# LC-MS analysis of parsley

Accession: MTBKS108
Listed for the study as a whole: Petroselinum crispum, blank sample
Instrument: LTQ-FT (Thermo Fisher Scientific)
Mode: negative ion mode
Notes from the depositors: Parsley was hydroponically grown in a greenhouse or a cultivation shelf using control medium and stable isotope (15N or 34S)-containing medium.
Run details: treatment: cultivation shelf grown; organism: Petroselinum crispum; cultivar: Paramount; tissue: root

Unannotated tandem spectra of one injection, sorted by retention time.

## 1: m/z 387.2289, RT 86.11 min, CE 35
| m/z | rel. int. |
|---|---|
| 327.1628 | 6 |
| 341.2062 | 100 |
| 369.1533 | 12 |
| 371.3064 | 24 |

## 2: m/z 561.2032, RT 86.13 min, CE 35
| m/z | rel. int. |
|---|---|
| 217.1900 | 5 |
| 279.3106 | 50 |
| 352.0945 | 8 |
| 399.4687 | 5 |
| 443.3869 | 10 |
| 469.1429 | 20 |
| 475.3925 | 6 |
| 483.6777 | 6 |
| 493.3077 | 5 |
| 501.4569 | 7 |
| 507.8956 | 10 |
| 514.1693 | 4 |
| 515.1198 | 100 |
| 517.2693 | 8 |
| 533.7350 | 6 |
| 542.8804 | 11 |
| 543.9416 | 13 |
| 558.9500 | 14 |

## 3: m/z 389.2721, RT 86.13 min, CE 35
| m/z | rel. int. |
|---|---|
| 343.1792 | 12 |
| 371.3298 | 100 |
| 372.3212 | 18 |
| 373.3518 | 13 |

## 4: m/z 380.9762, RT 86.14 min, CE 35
| m/z | rel. int. |
|---|---|
| 118.9309 | 13 |
| 168.9288 | 7 |
| 201.2200 | 10 |
| 214.2373 | 10 |
| 230.9792 | 8 |
| 234.8946 | 14 |
| 245.1823 | 35 |
| 248.2358 | 21 |
| 270.1960 | 9 |
| 271.1491 | 16 |
| 277.0974 | 19 |
| 291.1868 | 6 |
| 297.1084 | 23 |
| 298.1349 | 15 |
| 306.0572 | 23 |
| 312.2062 | 12 |
| 313.0638 | 44 |
| 319.7048 | 5 |
| 321.2335 | 15 |
| 325.2642 | 17 |
| 329.3954 | 5 |
| 335.2282 | 24 |
| 336.3994 | 20 |
| 337.2365 | 9 |
| 338.1413 | 6 |
| 339.1919 | 13 |
| 344.2677 | 6 |
| 349.0616 | 15 |
| 351.3969 | 7 |
| 353.2452 | 11 |
| 354.3414 | 12 |
| 359.3150 | 15 |
| 361.1768 | 52 |
| 362.3556 | 27 |
| 363.3875 | 100 |
| 366.2863 | 8 |

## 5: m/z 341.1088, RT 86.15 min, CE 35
| m/z | rel. int. |
|---|---|
| 112.9256 | 7 |
| 118.9330 | 4 |
| 131.0038 | 7 |
| 143.0017 | 5 |
| 149.0982 | 6 |
| 161.0202 | 9 |
| 179.0312 | 38 |
| 188.9429 | 5 |
| 255.2091 | 5 |
| 257.2159 | 9 |
| 267.1616 | 5 |
| 279.3175 | 5 |
| 281.0874 | 7 |
| 295.1886 | 5 |
| 297.2502 | 42 |
| 313.3080 | 16 |
| 323.2518 | 100 |
| 324.2306 | 7 |
| 325.3756 | 14 |

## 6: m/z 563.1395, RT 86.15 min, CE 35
| m/z | rel. int. |
|---|---|
| 269.0776 | 100 |
| 311.2679 | 8 |
| 431.2281 | 23 |
| 443.3262 | 7 |
| 517.3845 | 6 |
| 545.3298 | 4 |

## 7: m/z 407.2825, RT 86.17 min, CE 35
| m/z | rel. int. |
|---|---|
| 343.3506 | 5 |
| 389.3227 | 100 |

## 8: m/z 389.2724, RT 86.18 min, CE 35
| m/z | rel. int. |
|---|---|
| 343.1440 | 8 |
| 371.3724 | 100 |
| 372.4056 | 12 |
| 373.3763 | 14 |

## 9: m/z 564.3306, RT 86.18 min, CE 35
| m/z | rel. int. |
|---|---|
| 269.1373 | 10 |
| 361.2940 | 4 |
| 431.2426 | 6 |
| 469.3483 | 5 |
| 497.1418 | 5 |
| 504.7682 | 16 |
| 505.5420 | 100 |
| 519.2534 | 8 |
| 521.8025 | 5 |
| 547.2882 | 13 |

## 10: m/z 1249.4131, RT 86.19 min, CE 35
| m/z | rel. int. |
|---|---|
| 787.3793 | 5 |
| 919.5646 | 9 |
| 965.0476 | 15 |
| 973.1067 | 30 |
| 1073.7598 | 7 |
| 1111.2908 | 100 |
| 1232.2061 | 4 |
| 1234.6364 | 5 |

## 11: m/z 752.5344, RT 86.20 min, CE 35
| m/z | rel. int. |
|---|---|
| 469.2180 | 6 |
| 487.3109 | 5 |
| 510.2495 | 21 |
| 545.0052 | 8 |
| 572.9828 | 13 |
| 575.1352 | 10 |
| 589.7272 | 16 |
| 602.5679 | 13 |
| 661.9402 | 11 |
| 684.0340 | 10 |
| 688.6213 | 10 |
| 695.0012 | 7 |
| 706.0925 | 12 |
| 707.0081 | 15 |
| 708.2240 | 7 |
| 716.4802 | 100 |
| 720.7621 | 4 |
| 728.8656 | 20 |
| 734.3395 | 54 |
| 735.0134 | 6 |
| 736.9194 | 10 |
| 744.2939 | 7 |
| 747.4850 | 8 |

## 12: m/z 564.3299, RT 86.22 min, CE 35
| m/z | rel. int. |
|---|---|
| 269.1084 | 7 |
| 270.0096 | 7 |
| 271.1392 | 6 |
| 381.2768 | 5 |
| 505.3550 | 100 |
| 521.2231 | 10 |
| 556.6298 | 5 |

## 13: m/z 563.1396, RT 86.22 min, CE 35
| m/z | rel. int. |
|---|---|
| 269.0537 | 100 |
| 431.1329 | 12 |

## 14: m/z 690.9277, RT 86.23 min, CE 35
| m/z | rel. int. |
|---|---|
| 275.1711 | 9 |
| 286.2375 | 31 |
| 316.3269 | 9 |
| 329.3244 | 17 |
| 348.2179 | 25 |
| 359.9042 | 18 |
| 369.1628 | 22 |
| 497.1863 | 85 |
| 498.7667 | 34 |
| 553.4550 | 27 |
| 558.1765 | 39 |
| 562.4487 | 7 |
| 587.3293 | 16 |
| 602.8097 | 14 |
| 605.3423 | 62 |
| 606.1937 | 15 |
| 608.0873 | 8 |
| 610.6047 | 12 |
| 611.6429 | 14 |
| 616.1660 | 100 |
| 625.3345 | 56 |
| 627.7647 | 42 |
| 645.2086 | 24 |
| 646.7871 | 92 |
| 650.2090 | 23 |
| 654.5035 | 70 |
| 658.3715 | 14 |
| 672.1588 | 70 |
| 672.9226 | 100 |

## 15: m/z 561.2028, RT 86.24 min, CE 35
| m/z | rel. int. |
|---|---|
| 198.9832 | 8 |
| 279.2975 | 15 |
| 292.9747 | 10 |
| 370.3677 | 5 |
| 378.2919 | 27 |
| 405.4454 | 13 |
| 415.2891 | 10 |
| 418.4391 | 4 |
| 455.2972 | 10 |
| 463.4512 | 15 |
| 465.2579 | 11 |
| 476.5681 | 6 |
| 502.4633 | 18 |
| 505.3207 | 16 |
| 506.5767 | 13 |
| 507.5521 | 9 |
| 513.9047 | 10 |
| 514.9581 | 100 |
| 515.6913 | 4 |
| 517.3003 | 18 |
| 529.5181 | 22 |
| 534.6345 | 6 |
| 537.5730 | 23 |
| 543.3652 | 59 |

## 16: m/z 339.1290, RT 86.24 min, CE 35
| m/z | rel. int. |
|---|---|
| 160.9575 | 10 |
| 183.0062 | 8 |
| 199.2492 | 8 |
| 207.1455 | 100 |
| 295.3324 | 11 |
| 321.3545 | 86 |
| 323.3602 | 20 |

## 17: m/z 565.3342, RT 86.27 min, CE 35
| m/z | rel. int. |
|---|---|
| 269.0183 | 12 |
| 271.0421 | 7 |
| 469.2812 | 5 |
| 504.2728 | 13 |
| 505.3760 | 100 |
| 521.1895 | 14 |
| 546.8599 | 6 |

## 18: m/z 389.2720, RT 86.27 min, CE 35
| m/z | rel. int. |
|---|---|
| 343.1816 | 10 |
| 371.2808 | 100 |
| 372.3665 | 8 |
| 373.4055 | 12 |

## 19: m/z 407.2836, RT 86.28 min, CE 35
| m/z | rel. int. |
|---|---|
| 343.2365 | 7 |
| 389.3655 | 100 |

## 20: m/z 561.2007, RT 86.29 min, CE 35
| m/z | rel. int. |
|---|---|
| 184.8896 | 5 |
| 257.2132 | 13 |
| 278.1657 | 7 |
| 279.1053 | 18 |
| 299.3471 | 5 |
| 307.1102 | 10 |
| 342.8078 | 6 |
| 345.2077 | 7 |
| 346.2693 | 5 |
| 355.1574 | 5 |
| 384.4491 | 9 |
| 405.3141 | 5 |
| 429.0507 | 5 |
| 459.1765 | 13 |
| 463.2563 | 7 |
| 476.4588 | 4 |
| 477.5005 | 18 |
| 485.5202 | 24 |
| 493.0516 | 12 |
| 515.0704 | 100 |
| 517.9700 | 11 |
| 522.4109 | 11 |
| 525.2991 | 23 |
| 529.4257 | 24 |
| 538.9520 | 4 |
| 543.1055 | 17 |
| 543.7091 | 8 |

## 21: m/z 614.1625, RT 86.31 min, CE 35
| m/z | rel. int. |
|---|---|
| 251.2680 | 36 |
| 265.2104 | 29 |
| 310.2277 | 38 |
| 366.2668 | 17 |
| 380.8425 | 65 |
| 423.3666 | 36 |
| 434.3026 | 15 |
| 452.4938 | 45 |
| 459.3262 | 43 |
| 469.0529 | 35 |
| 473.4998 | 23 |
| 481.4426 | 20 |
| 493.1834 | 21 |
| 499.3052 | 15 |
| 502.3595 | 13 |
| 507.2363 | 36 |
| 515.1495 | 15 |
| 520.2989 | 12 |
| 551.5350 | 20 |
| 553.5201 | 32 |
| 557.1950 | 38 |
| 558.9910 | 12 |
| 566.6512 | 26 |
| 567.3423 | 45 |
| 568.2939 | 16 |
| 569.8767 | 49 |
| 570.5935 | 100 |
| 573.6249 | 42 |
| 576.7537 | 38 |
| 577.8002 | 53 |
| 578.5177 | 28 |
| 586.0329 | 13 |
| 596.5714 | 34 |
| 598.4153 | 21 |
| 600.0566 | 37 |

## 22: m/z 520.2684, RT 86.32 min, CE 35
| m/z | rel. int. |
|---|---|
| 152.9264 | 6 |
| 433.2921 | 100 |
| 474.2305 | 10 |
| 475.8925 | 11 |
| 476.7260 | 4 |
| 484.1232 | 17 |
| 501.5180 | 25 |
| 502.5306 | 14 |
| 505.3350 | 10 |

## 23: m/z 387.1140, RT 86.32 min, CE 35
| m/z | rel. int. |
|---|---|
| 341.1186 | 100 |
| 343.2119 | 5 |
| 368.8830 | 12 |
| 371.3574 | 25 |

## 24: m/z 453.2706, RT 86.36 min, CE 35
| m/z | rel. int. |
|---|---|
| 175.0906 | 5 |
| 407.4392 | 100 |
| 435.0289 | 7 |

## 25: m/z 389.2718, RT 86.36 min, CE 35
| m/z | rel. int. |
|---|---|
| 299.1349 | 7 |
| 327.2997 | 19 |
| 337.2031 | 11 |
| 344.6772 | 7 |
| 345.2831 | 100 |
| 347.3682 | 10 |
| 373.2682 | 68 |

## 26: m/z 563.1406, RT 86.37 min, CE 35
| m/z | rel. int. |
|---|---|
| 269.0569 | 100 |
| 431.2217 | 18 |

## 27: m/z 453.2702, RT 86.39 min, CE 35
| m/z | rel. int. |
|---|---|
| 407.4232 | 100 |
| 435.0980 | 10 |

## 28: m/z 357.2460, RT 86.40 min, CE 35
| m/z | rel. int. |
|---|---|
| 187.0839 | 4 |
| 215.2181 | 4 |
| 229.1562 | 7 |
| 243.0900 | 5 |
| 255.2959 | 4 |
| 273.2298 | 4 |
| 285.1764 | 8 |
| 297.3413 | 5 |
| 299.3050 | 5 |
| 313.2519 | 11 |
| 315.1435 | 5 |
| 323.3986 | 13 |
| 339.2808 | 100 |

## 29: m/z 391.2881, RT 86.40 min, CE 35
| m/z | rel. int. |
|---|---|
| 299.2374 | 4 |
| 327.4071 | 14 |
| 345.2077 | 100 |
| 347.3868 | 8 |
| 373.3124 | 40 |
| 374.4044 | 5 |

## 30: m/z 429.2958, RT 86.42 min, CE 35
| m/z | rel. int. |
|---|---|
| 342.3450 | 26 |
| 343.0271 | 6 |
| 383.0667 | 13 |
| 385.3887 | 6 |
| 399.3713 | 100 |
| 411.4233 | 19 |

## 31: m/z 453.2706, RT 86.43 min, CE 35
| m/z | rel. int. |
|---|---|
| 175.0403 | 6 |
| 407.3514 | 100 |
| 435.0849 | 6 |

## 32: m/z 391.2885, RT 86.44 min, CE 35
| m/z | rel. int. |
|---|---|
| 327.4077 | 22 |
| 337.0638 | 6 |
| 345.2396 | 100 |
| 347.2584 | 10 |
| 363.3569 | 12 |
| 373.3220 | 48 |
| 374.2895 | 5 |

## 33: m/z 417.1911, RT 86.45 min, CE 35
| m/z | rel. int. |
|---|---|
| 147.0886 | 7 |
| 164.9403 | 6 |
| 185.0732 | 5 |
| 189.1090 | 13 |
| 213.0620 | 4 |
| 226.8728 | 5 |
| 234.9733 | 6 |
| 243.2206 | 9 |
| 269.2606 | 68 |
| 290.2554 | 8 |
| 297.1895 | 23 |
| 299.3104 | 100 |
| 311.3401 | 5 |
| 313.3098 | 20 |
| 315.2777 | 7 |
| 317.3829 | 17 |
| 320.9253 | 4 |
| 325.3706 | 13 |
| 326.3692 | 6 |
| 329.2415 | 5 |
| 332.8523 | 8 |
| 333.8868 | 8 |
| 336.9262 | 8 |
| 339.3765 | 10 |
| 341.1571 | 7 |
| 343.1756 | 11 |
| 345.3212 | 8 |
| 353.1571 | 5 |
| 357.1277 | 32 |
| 371.0354 | 28 |
| 373.2740 | 51 |
| 374.2068 | 9 |
| 381.3222 | 12 |
| 386.8411 | 6 |
| 399.2192 | 90 |
| 400.6745 | 16 |

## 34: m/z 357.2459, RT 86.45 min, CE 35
| m/z | rel. int. |
|---|---|
| 243.1639 | 4 |
| 257.2515 | 4 |
| 271.0267 | 6 |
| 285.3118 | 8 |
| 297.2419 | 7 |
| 299.2589 | 7 |
| 311.2520 | 6 |
| 313.2083 | 12 |
| 323.3114 | 11 |
| 339.2812 | 100 |
| 341.3736 | 10 |

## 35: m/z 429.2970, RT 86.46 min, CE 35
| m/z | rel. int. |
|---|---|
| 173.1032 | 6 |
| 342.3799 | 23 |
| 381.4255 | 4 |
| 383.1895 | 5 |
| 399.4461 | 100 |
| 411.4017 | 13 |

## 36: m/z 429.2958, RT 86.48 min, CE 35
| m/z | rel. int. |
|---|---|
| 172.9417 | 6 |
| 342.2526 | 37 |
| 343.1283 | 5 |
| 381.4427 | 5 |
| 383.1113 | 4 |
| 399.4127 | 100 |
| 411.3598 | 18 |

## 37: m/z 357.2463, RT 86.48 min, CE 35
| m/z | rel. int. |
|---|---|
| 215.1434 | 4 |
| 229.1510 | 4 |
| 243.3035 | 5 |
| 271.2438 | 4 |
| 285.3130 | 7 |
| 299.3477 | 6 |
| 311.1538 | 5 |
| 313.1709 | 14 |
| 323.3719 | 13 |
| 329.3523 | 5 |
| 339.2828 | 100 |
| 341.3048 | 9 |

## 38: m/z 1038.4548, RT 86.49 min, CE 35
| m/z | rel. int. |
|---|---|
| 341.1624 | 13 |
| 424.1508 | 48 |
| 452.2989 | 8 |
| 486.4644 | 4 |
| 504.7846 | 14 |
| 520.2772 | 16 |
| 538.1875 | 63 |
| 546.3629 | 18 |
| 588.5354 | 5 |
| 650.3906 | 27 |
| 663.4949 | 6 |
| 667.8126 | 5 |
| 671.2673 | 15 |
| 715.8409 | 6 |
| 736.6303 | 15 |
| 752.3218 | 45 |
| 762.3317 | 13 |
| 780.5160 | 92 |
| 785.4697 | 14 |
| 796.4481 | 100 |
| 832.4358 | 36 |
| 886.3398 | 7 |
| 949.5188 | 9 |
| 968.1511 | 11 |
| 977.7776 | 7 |
| 993.7566 | 6 |
| 994.6927 | 68 |
| 1019.9365 | 6 |

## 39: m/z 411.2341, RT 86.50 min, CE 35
| m/z | rel. int. |
|---|---|
| 166.9103 | 7 |
| 198.1841 | 5 |
| 229.1031 | 7 |
| 262.9420 | 6 |
| 265.0876 | 7 |
| 281.1797 | 12 |
| 291.3520 | 4 |
| 323.2040 | 5 |
| 327.2597 | 4 |
| 331.3129 | 5 |
| 339.3714 | 100 |
| 349.1038 | 6 |
| 353.4205 | 5 |
| 357.3780 | 40 |
| 365.3379 | 11 |
| 367.1181 | 81 |
| 367.9974 | 5 |
| 369.2784 | 11 |
| 375.4146 | 14 |
| 381.2701 | 24 |
| 383.4458 | 5 |
| 390.4001 | 18 |
| 391.4622 | 34 |
| 393.4122 | 77 |
| 395.3301 | 39 |
| 396.1059 | 47 |
| 402.1713 | 6 |

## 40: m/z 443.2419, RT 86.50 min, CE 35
| m/z | rel. int. |
|---|---|
| 179.0552 | 5 |
| 217.1657 | 6 |
| 221.0811 | 6 |
| 243.1786 | 4 |
| 249.2346 | 8 |
| 259.2591 | 12 |
| 267.0402 | 4 |
| 277.2313 | 24 |
| 289.0896 | 6 |
| 300.2436 | 7 |
| 315.3144 | 7 |
| 337.4088 | 12 |
| 353.2669 | 17 |
| 355.4037 | 6 |
| 365.3190 | 8 |
| 379.3808 | 4 |
| 381.0901 | 18 |
| 383.3825 | 12 |
| 384.3864 | 7 |
| 387.4304 | 100 |
| 389.4220 | 15 |
| 395.2223 | 5 |
| 397.1702 | 33 |
| 398.2274 | 10 |
| 399.3073 | 60 |
| 401.1189 | 5 |
| 407.3088 | 29 |
| 411.3502 | 17 |
| 420.0147 | 7 |
| 424.7442 | 29 |
| 425.4070 | 79 |
| 441.4423 | 9 |
